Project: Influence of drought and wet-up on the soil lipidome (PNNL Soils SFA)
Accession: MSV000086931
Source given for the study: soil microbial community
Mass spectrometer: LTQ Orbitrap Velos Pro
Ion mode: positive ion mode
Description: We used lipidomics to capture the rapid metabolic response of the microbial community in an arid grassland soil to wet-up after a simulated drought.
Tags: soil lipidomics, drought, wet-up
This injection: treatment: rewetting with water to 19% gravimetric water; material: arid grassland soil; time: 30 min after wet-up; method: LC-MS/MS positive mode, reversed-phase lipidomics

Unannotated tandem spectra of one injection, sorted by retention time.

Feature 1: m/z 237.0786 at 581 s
<peaks>
- 219.149:1000
- 181.038:323
- 191.135:126
- 153.105:123
- 125.024:111
- 193.127:102
- 163.173:98
- 149.134:80
- 232.195:71
- 141.026:69
- 169.078:54
- 201.215:43
- 218.260:42
- 167.033:36
- 123.055:32
- 209.174:31
</peaks>

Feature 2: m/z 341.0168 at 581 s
<peaks>
- 324.998:1000
- 323.204:488
- 322.283:318
- 267.266:201
- 269.220:172
- 285.163:167
- 325.989:165
- 298.342:150
- 313.286:122
- 305.240:70
- 295.186:65
- 312.290:63
- 271.163:59
- 296.888:57
- 308.385:56
- 102.119:47
- 281.217:45
- 299.230:42
- 280.235:40
- 221.196:40
- 219.208:39
- 268.203:32
</peaks>

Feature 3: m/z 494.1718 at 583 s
<peaks>
- 476.359:1000
- 477.346:792
- 240.203:300
- 466.497:149
- 410.297:136
- 438.424:127
- 426.289:122
- 458.418:109
- 445.152:105
- 290.028:102
- 449.373:69
- 448.318:68
- 324.207:66
- 345.181:64
- 459.404:59
- 392.351:58
- 409.424:49
- 424.205:48
- 237.249:45
- 165.208:43
- 434.288:43
- 347.374:42
</peaks>

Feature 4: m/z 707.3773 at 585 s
<peaks>
- 639.293:1000
- 605.356:524
- 619.384:467
- 651.296:271
- 689.485:265
- 583.293:133
- 567.275:93
- 571.266:85
- 581.273:78
- 688.717:72
- 623.415:57
- 621.397:43
- 499.209:41
- 649.422:38
- 555.388:37
- 513.328:30
</peaks>

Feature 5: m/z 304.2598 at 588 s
<peaks>
- 286.201:1000
- 204.253:260
- 178.081:230
- 257.172:222
- 248.308:174
- 261.272:145
- 230.252:143
- 289.244:135
- 262.137:124
- 205.120:115
- 268.279:101
- 147.077:98
- 192.092:91
- 201.124:75
- 95.116:71
- 158.022:59
- 258.221:52
- 232.146:48
- 218.099:40
</peaks>

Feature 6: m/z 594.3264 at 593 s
<peaks>
- 576.362:1000
- 215.935:244
- 223.130:227
- 361.265:150
- 379.291:109
- 575.614:106
- 550.339:67
- 532.416:56
- 151.016:39
- 577.438:36
</peaks>

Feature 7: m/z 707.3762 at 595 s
<peaks>
- 639.296:1000
- 689.547:729
- 605.342:477
- 619.403:387
- 688.674:266
- 651.418:242
- 566.700:130
- 583.331:127
- 623.297:105
- 671.614:92
- 571.282:86
- 567.469:83
- 581.367:76
- 649.562:58
- 621.378:51
- 499.231:50
- 565.532:49
- 637.487:49
- 690.596:37
- 670.797:33
- 663.523:33
- 563.409:33
</peaks>

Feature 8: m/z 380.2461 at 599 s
<peaks>
- 380.247:1000
- 320.225:854
- 338.236:183
- 98.975:135
</peaks>

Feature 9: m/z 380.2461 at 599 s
<peaks>
- 320.219:1000
- 380.242:401
- 362.266:156
- 363.268:66
- 338.046:58
</peaks>

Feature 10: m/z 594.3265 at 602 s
<peaks>
- 576.464:1000
- 575.746:328
- 215.979:126
- 223.180:102
- 361.326:79
- 577.355:77
- 379.328:65
- 550.478:55
- 558.494:45
- 526.423:37
- 532.417:36
</peaks>

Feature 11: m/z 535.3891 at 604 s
<peaks>
- 517.375:1000
- 176.961:796
- 467.294:735
- 177.947:701
- 179.026:274
- 516.564:119
- 499.401:106
- 411.212:90
- 479.261:87
- 343.110:75
- 341.183:75
- 399.288:75
- 144.909:73
- 466.398:56
- 465.422:54
- 507.363:50
- 146.058:46
- 345.130:39
- 489.415:39
- 518.469:38
- 449.318:37
- 503.497:36
</peaks>

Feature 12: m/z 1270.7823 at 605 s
<peaks>
- 1139.626:1000
- 1045.643:576
- 1252.907:472
- 893.652:158
- 746.504:119
- 1040.820:117
- 1238.829:105
- 1234.922:70
- 1040.110:60
- 1251.872:48
- 1226.923:39
- 1140.352:31
- 1253.861:31
- 914.628:30
</peaks>

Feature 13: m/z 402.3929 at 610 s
<peaks>
- 384.224:1000
- 342.240:513
- 278.147:487
- 384.306:352
- 347.138:351
- 386.118:308
- 357.785:219
- 281.912:203
- 325.862:192
- 284.300:191
- 383.861:182
- 335.866:180
- 360.110:177
- 126.095:162
</peaks>

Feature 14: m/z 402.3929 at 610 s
<peaks>
- 384.278:1000
- 385.226:857
- 347.189:399
- 346.329:126
- 275.188:100
- 386.153:97
- 333.377:96
- 366.249:90
- 367.336:87
- 342.308:76
- 375.347:70
- 319.260:68
- 332.395:63
- 300.235:58
- 289.119:56
- 276.124:55
- 356.381:54
- 357.326:49
- 374.273:48
- 390.148:47
- 262.274:47
- 370.232:46
</peaks>

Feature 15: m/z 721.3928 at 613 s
<peaks>
- 653.326:1000
- 619.357:754
- 703.486:708
- 581.290:218
- 665.403:211
- 702.606:160
- 597.323:130
- 637.423:128
- 513.223:94
- 585.321:93
- 685.514:85
- 635.421:79
- 569.333:76
- 663.520:49
- 675.603:36
- 427.177:34
- 676.533:31
</peaks>

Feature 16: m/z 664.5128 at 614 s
<peaks>
- 551.460:1000
- 608.431:605
- 646.559:550
- 550.526:214
- 645.862:139
- 596.479:127
- 647.386:117
- 245.112:106
- 607.608:94
- 628.422:90
- 552.487:87
- 533.396:84
- 532.365:77
- 246.130:58
- 420.331:56
- 358.291:54
- 636.459:53
- 359.197:52
- 419.251:49
- 595.453:48
- 438.398:45
- 606.577:36
</peaks>

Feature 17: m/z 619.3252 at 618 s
<peaks>
- 343.162:1000
- 563.268:548
- 601.458:414
- 551.406:263
- 409.219:168
- 495.289:130
- 493.338:123
- 329.233:94
- 600.638:67
- 261.028:47
- 583.482:46
- 277.161:44
- 549.370:43
- 550.759:42
- 287.187:34
- 325.131:33
- 533.354:33
</peaks>

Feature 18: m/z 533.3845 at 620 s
<peaks>
- 176.980:1000
- 465.276:556
- 515.399:531
- 144.955:78
- 477.263:55
- 409.281:55
- 514.436:54
- 497.427:38
- 463.252:37
</peaks>

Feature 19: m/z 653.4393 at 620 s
<peaks>
- 585.376:1000
- 551.430:953
- 635.509:791
- 597.295:552
- 565.408:457
- 569.332:442
- 513.269:420
- 293.120:380
- 483.288:337
- 349.183:227
- 529.297:225
- 427.372:195
- 361.195:172
- 497.422:169
- 417.296:164
- 617.504:158
- 307.205:156
- 595.429:143
- 395.299:140
- 517.367:138
- 506.449:127
- 316.315:118
</peaks>

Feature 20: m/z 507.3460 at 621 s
<peaks>
- 439.294:1000
- 489.430:273
- 371.248:156
- 383.255:103
- 315.168:98
- 437.411:30
</peaks>

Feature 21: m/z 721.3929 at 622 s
<peaks>
- 619.372:1000
- 653.331:938
- 703.556:277
- 665.381:208
- 581.265:156
- 597.354:120
- 637.329:120
- 513.280:92
- 702.894:84
- 569.307:76
- 585.320:71
- 635.481:47
- 654.098:38
- 620.052:33
- 563.388:32
</peaks>

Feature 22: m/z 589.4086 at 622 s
<peaks>
- 177.007:1000
- 144.986:147
- 571.473:103
- 251.044:53
- 515.509:35
</peaks>

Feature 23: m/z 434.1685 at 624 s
<peaks>
- 385.059:1000
- 417.174:279
- 237.000:268
</peaks>

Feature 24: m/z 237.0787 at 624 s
<peaks>
- 219.140:1000
- 201.088:193
- 177.141:145
- 218.100:128
- 209.085:105
- 180.969:100
- 195.118:97
- 206.988:78
- 141.131:72
- 235.091:57
- 205.247:56
- 191.108:52
- 155.113:52
- 73.034:32
</peaks>

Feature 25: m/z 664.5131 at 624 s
<peaks>
- 551.473:1000
- 646.571:851
- 608.471:778
- 550.600:292
- 533.564:178
- 245.155:143
- 552.454:134
- 596.431:130
- 647.541:121
- 607.499:114
- 645.612:96
- 628.543:89
- 358.257:84
- 606.570:83
- 359.340:70
- 420.409:65
- 532.528:65
- 246.207:65
- 419.366:62
- 629.530:52
- 636.679:48
- 620.571:39
</peaks>

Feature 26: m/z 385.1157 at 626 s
<peaks>
- 163.060:1000
- 281.050:270
- 181.071:109
- 299.061:101
- 149.045:70
- 237.079:52
- 147.065:42
- 297.045:39
</peaks>

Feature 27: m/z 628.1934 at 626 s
<peaks>
- 610.534:1000
- 371.044:476
- 609.511:295
- 611.389:175
- 445.208:173
- 592.670:163
- 593.405:151
- 223.089:138
- 467.419:136
- 355.143:110
- 560.499:78
- 468.417:78
- 583.448:75
- 568.506:61
- 582.415:55
- 591.876:53
- 569.524:45
- 565.513:42
- 596.421:41
- 389.218:41
- 543.338:38
- 572.348:38
</peaks>

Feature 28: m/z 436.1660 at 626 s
<peaks>
- 239.075:1000
- 237.079:798
- 238.079:291
- 163.060:110
- 165.056:93
- 154.122:63
- 164.060:39
- 106.928:33
- 358.072:32
- 396.702:32
</peaks>

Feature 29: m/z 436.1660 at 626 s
<peaks>
- 387.010:1000
- 418.477:282
- 419.239:248
- 238.999:149
- 237.013:108
- 417.279:47
- 237.994:31
</peaks>

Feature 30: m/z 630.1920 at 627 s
<peaks>
- 204.122:1000
- 612.505:967
- 229.219:499
- 394.743:489
- 366.205:484
- 187.179:462
- 322.178:460
</peaks>

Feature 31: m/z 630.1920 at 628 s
<peaks>
- 612.502:1000
- 611.558:306
- 373.155:114
- 585.555:97
- 594.613:90
- 595.380:85
- 562.251:69
- 223.058:68
- 602.552:58
- 572.472:56
- 517.238:52
- 584.723:49
- 372.274:49
- 613.503:47
- 565.694:40
- 371.043:39
- 598.431:38
- 548.072:37
- 593.874:33
- 357.095:32
- 574.330:30
- 555.557:30
</peaks>

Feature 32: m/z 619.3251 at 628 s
<peaks>
- 343.162:1000
- 563.244:596
- 601.452:538
- 551.363:422
- 495.312:294
- 493.326:270
- 409.331:141
- 329.142:82
- 600.720:81
- 549.421:64
- 583.468:50
- 277.128:48
- 483.370:45
- 261.057:41
- 287.135:40
- 533.459:38
- 535.336:38
- 325.237:37
- 479.278:31
</peaks>

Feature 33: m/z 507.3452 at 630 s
<peaks>
- 439.239:1000
- 489.352:343
- 371.130:144
- 315.096:83
- 383.167:82
- 507.349:57
- 471.430:40
- 249.022:40
- 451.338:36
</peaks>

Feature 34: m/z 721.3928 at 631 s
<peaks>
- 653.315:1000
- 619.369:933
- 703.544:552
- 665.431:246
- 581.295:158
- 597.305:151
- 702.695:133
- 637.385:107
- 585.268:88
- 635.430:86
- 513.255:73
- 569.374:72
- 685.557:71
- 663.454:46
</peaks>

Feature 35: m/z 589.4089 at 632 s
<peaks>
- 177.033:1000
- 571.540:214
- 144.965:147
- 570.616:76
- 531.319:56
- 251.139:53
- 515.434:33
</peaks>

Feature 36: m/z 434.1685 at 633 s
<peaks>
- 385.063:1000
- 417.241:376
- 237.012:343
- 416.423:338
- 415.362:38
</peaks>

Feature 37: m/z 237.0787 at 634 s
<peaks>
- 219.100:1000
- 195.006:682
- 179.102:201
- 191.067:162
- 201.130:132
- 193.167:69
- 85.048:65
- 135.049:64
- 99.077:59
- 209.123:56
- 181.076:54
- 125.124:50
- 147.112:50
- 173.166:42
- 175.226:41
- 153.018:31
- 131.077:31
</peaks>

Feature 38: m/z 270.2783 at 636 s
<peaks>
- 228.114:1000
- 270.278:520
- 252.198:405
- 242.204:279
- 253.234:157
- 88.113:152
- 227.170:115
- 214.207:110
- 229.018:92
- 130.142:54
- 200.127:47
- 170.105:45
- 157.112:42
- 109.091:41
- 186.149:41
- 226.089:41
- 215.234:37
- 116.139:36
- 162.187:35
- 234.129:31
</peaks>

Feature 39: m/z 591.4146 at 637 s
<peaks>
- 177.054:1000
- 178.058:524
- 591.414:345
- 179.060:95
- 145.028:61
</peaks>

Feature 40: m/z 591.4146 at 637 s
<peaks>
- 177.047:1000
- 178.015:464
- 251.088:190
- 145.034:155
- 252.056:120
- 146.014:69
- 516.433:52
- 178.995:49
- 396.452:42
- 573.485:40
- 572.487:37
</peaks>

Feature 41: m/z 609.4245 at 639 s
<peaks>
- 591.483:1000
- 551.433:135
- 541.422:130
- 573.454:99
- 590.567:90
- 592.518:87
- 296.151:59
- 553.347:59
- 563.569:49
- 565.475:42
- 483.277:34
- 485.362:34
- 567.633:32
- 564.498:32
</peaks>

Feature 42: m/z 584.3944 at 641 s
<peaks>
- 499.252:1000
- 566.459:386
- 567.344:270
- 516.365:217
- 411.263:168
- 479.366:119
- 565.431:85
- 379.185:65
- 515.348:65
- 380.279:50
- 549.463:49
- 528.432:48
- 548.536:41
- 461.302:41
- 433.327:41
- 444.341:35
</peaks>

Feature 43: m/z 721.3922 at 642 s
<peaks>
- 703.521:1000
- 653.392:795
- 619.349:512
- 702.668:329
- 665.421:169
- 637.288:153
- 581.350:146
- 635.454:124
- 685.514:116
- 597.294:106
- 663.465:77
- 652.494:77
- 585.419:69
- 513.193:68
- 569.420:49
- 704.534:46
- 633.380:39
- 661.522:35
- 567.504:34
- 651.427:33
- 605.393:33
</peaks>

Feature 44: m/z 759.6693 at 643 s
<peaks>
- 701.631:1000
- 683.631:428
- 665.653:316
- 741.560:217
- 646.540:64
- 691.516:38
- 723.502:36
- 740.839:32
</peaks>

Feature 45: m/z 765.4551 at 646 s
<peaks>
- 176.979:1000
- 589.427:953
- 747.597:560
- 311.040:307
- 746.766:222
- 353.088:125
- 691.430:103
- 729.539:92
- 641.491:92
- 707.545:86
- 590.473:77
- 697.552:74
- 748.472:73
- 571.447:71
- 631.392:63
- 705.527:58
- 649.425:51
- 709.496:42
- 285.047:41
- 733.648:39
- 437.435:36
- 251.021:36
</peaks>

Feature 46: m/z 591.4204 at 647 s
<peaks>
- 177.054:1000
- 178.058:547
- 591.415:198
- 179.059:121
- 145.028:65
</peaks>

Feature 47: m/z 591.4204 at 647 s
<peaks>
- 176.989:1000
- 178.002:480
- 144.989:156
- 573.445:146
- 251.041:142
- 252.017:103
- 179.012:87
- 145.964:72
- 572.454:56
- 516.414:43
- 411.447:34
- 396.377:31
</peaks>

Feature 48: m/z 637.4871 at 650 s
<peaks>
- 421.342:1000
- 393.347:712
- 185.164:169
- 217.154:124
- 213.159:101
- 439.353:58
- 637.492:47
- 308.258:45
- 326.269:34
</peaks>

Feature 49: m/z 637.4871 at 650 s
<peaks>
- 538.396:1000
- 520.406:140
- 619.427:136
- 217.081:87
- 421.326:78
- 330.196:72
- 609.447:40
</peaks>

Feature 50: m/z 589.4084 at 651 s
<peaks>
- 176.978:1000
- 144.957:149
- 571.477:103
- 251.046:85
- 570.538:33
- 515.408:31
</peaks>

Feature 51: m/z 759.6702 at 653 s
<peaks>
- 701.677:1000
- 683.655:407
- 665.665:290
- 741.632:218
- 691.487:44
- 740.874:43
- 723.554:34
- 742.479:31
</peaks>

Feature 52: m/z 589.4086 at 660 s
<peaks>
- 177.030:1000
- 571.495:220
- 144.965:152
- 251.065:104
- 570.548:87
- 515.349:35
- 533.439:35
- 553.555:32
</peaks>

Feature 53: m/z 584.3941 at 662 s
<peaks>
- 567.362:1000
- 499.198:962
- 566.485:644
- 411.196:383
- 461.302:375
- 393.228:300
- 565.499:245
- 479.260:173
- 516.311:169
- 549.387:132
- 443.298:115
- 379.152:105
- 515.293:81
- 435.343:79
- 481.338:73
- 417.425:72
- 482.363:65
- 460.342:53
- 380.191:50
- 548.473:48
- 500.326:47
- 523.569:45
</peaks>

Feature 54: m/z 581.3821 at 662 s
<peaks>
- 389.195:1000
- 291.158:884
- 373.201:837
- 581.386:617
- 359.184:480
- 513.320:399
- 305.137:372
- 457.258:361
- 439.246:354
- 355.190:335
- 371.185:332
- 495.310:318
- 563.370:311
- 275.127:308
- 341.174:298
- 343.190:281
- 289.142:265
- 377.195:261
- 141.091:251
- 231.174:246
- 441.264:241
- 301.143:236
</peaks>

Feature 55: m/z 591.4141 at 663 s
<peaks>
- 177.054:1000
- 178.058:545
- 179.060:104
- 145.028:86
- 591.421:70
- 109.101:45
- 146.031:43
- 151.039:36
</peaks>

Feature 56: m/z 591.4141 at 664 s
<peaks>
- 533.321:1000
- 573.454:242
- 176.994:138
- 572.466:80
- 177.976:63
- 574.446:55
</peaks>

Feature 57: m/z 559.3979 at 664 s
<peaks>
- 146.955:1000
- 541.424:278
- 220.964:83
- 540.436:66
- 395.317:64
- 491.371:57
- 503.315:43
- 119.089:37
- 523.441:34
</peaks>

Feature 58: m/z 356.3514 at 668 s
<peaks>
- 356.354:1000
- 338.301:233
- 339.231:61
- 324.389:58
- 296.297:33
- 301.173:32
- 314.306:24
- 267.251:24
- 328.287:20
- 299.218:18
- 286.192:18
- 280.324:18
- 346.929:18
- 300.221:15
- 310.352:15
- 295.289:15
- 273.182:14
- 235.039:13
- 312.307:12
- 272.279:11
- 329.327:10
- 348.368:9
</peaks>

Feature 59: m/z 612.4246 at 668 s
<peaks>
- 499.300:1000
- 594.487:593
- 411.226:376
- 393.224:329
- 481.337:181
- 365.236:151
- 431.296:107
- 367.270:106
- 347.226:98
- 567.445:95
- 461.391:90
- 595.394:86
- 375.268:79
- 455.310:73
- 343.293:73
- 349.317:68
- 424.414:66
- 325.191:66
- 413.279:65
- 576.515:54
- 243.149:54
- 383.301:53
</peaks>

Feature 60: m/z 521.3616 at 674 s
<peaks>
- 453.270:1000
- 503.397:160
- 385.213:145
- 397.241:125
- 329.181:102
- 465.308:36
- 451.346:35
- 341.232:34
</peaks>

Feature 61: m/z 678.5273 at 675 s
<peaks>
- 678.523:1000
- 565.460:206
- 564.411:76
- 660.567:76
- 661.515:39
- 547.472:36
- 245.112:31
- 546.442:21
- 659.553:16
- 246.136:15
- 358.275:14
- 434.337:14
- 433.306:14
- 359.259:11
- 650.627:10
- 642.529:9
- 620.492:9
</peaks>

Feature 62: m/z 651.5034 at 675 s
<peaks>
- 552.443:1000
- 538.446:998
- 231.139:210
- 344.289:162
- 633.569:157
- 534.508:147
- 421.377:139
- 520.444:138
- 623.574:65
- 583.406:49
- 439.333:33
</peaks>

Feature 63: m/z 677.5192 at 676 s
<peaks>
- 564.410:1000
- 659.571:172
- 546.486:135
- 245.145:124
- 358.219:84
- 433.357:81
- 649.575:35
- 658.619:34
- 619.399:31
</peaks>
